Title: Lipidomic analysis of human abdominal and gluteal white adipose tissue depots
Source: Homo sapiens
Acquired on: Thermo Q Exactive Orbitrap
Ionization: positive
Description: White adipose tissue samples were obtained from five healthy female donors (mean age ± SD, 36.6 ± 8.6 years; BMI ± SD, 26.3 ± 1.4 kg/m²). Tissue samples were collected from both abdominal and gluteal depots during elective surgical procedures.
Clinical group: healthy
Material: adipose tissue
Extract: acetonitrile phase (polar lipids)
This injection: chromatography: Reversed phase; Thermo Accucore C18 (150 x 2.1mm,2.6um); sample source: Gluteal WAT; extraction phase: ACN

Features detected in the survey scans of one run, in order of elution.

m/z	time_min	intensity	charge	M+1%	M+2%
606.8670	33.00	4.6e4	-	-	-
630.4017	33.00	4.3e4	-	-	-
578.7432	33.00	4.0e4	-	-	-
593.3793	33.00	3.8e4	3	122	-
637.5721	33.00	3.5e4	-	-	-
440.8722	33.00	3.5e4	-	-	-
717.6538	33.00	3.4e4	-	-	-
524.7725	33.00	3.3e4	-	-	-
404.8079	33.00	3.3e4	-	-	-
691.0373	33.00	3.2e4	-	-	-
528.8573	33.00	3.1e4	-	-	-
300.8448	33.00	3.1e4	-	-	-
735.0636	33.00	3.1e4	-	-	-
446.8286	33.00	2.9e4	-	-	-
726.4586	33.00	2.9e4	-	-	-
337.2748	33.00	2.4e4	-	-	-
322.9343	33.00	2.3e4	-	-	-
262.8888	33.05	2.1e5	-	-	-
382.8383	33.05	1.0e5	-	-	-
330.8638	33.05	6.2e4	-	-	-
510.7557	33.05	4.3e4	-	-	-
696.7893	33.05	3.1e4	-	-	-
618.7799	33.05	3.1e4	-	-	-
562.7170	33.05	3.0e4	-	-	-
645.2441	33.05	2.9e4	-	-	-
571.7000	33.05	2.9e4	-	-	-
318.9392	33.05	2.8e4	-	-	-
686.7670	33.05	2.5e4	-	-	-
476.8487	33.09	9.0e4	-	-	-
470.8920	33.09	7.6e4	-	-	-
566.7701	33.09	4.6e4	-	-	-
690.8340	33.09	3.7e4	-	-	-
615.5586	33.09	3.6e4	3	80	-
578.8710	33.09	3.5e4	-	-	-
622.7300	33.09	3.2e4	3	115	-
540.7350	33.09	3.0e4	-	-	-
634.7578	33.09	3.0e4	-	-	-
384.7973	33.09	2.9e4	-	-	-
744.0694	33.09	2.8e4	-	-	-
442.7659	33.09	2.5e4	-	-	-
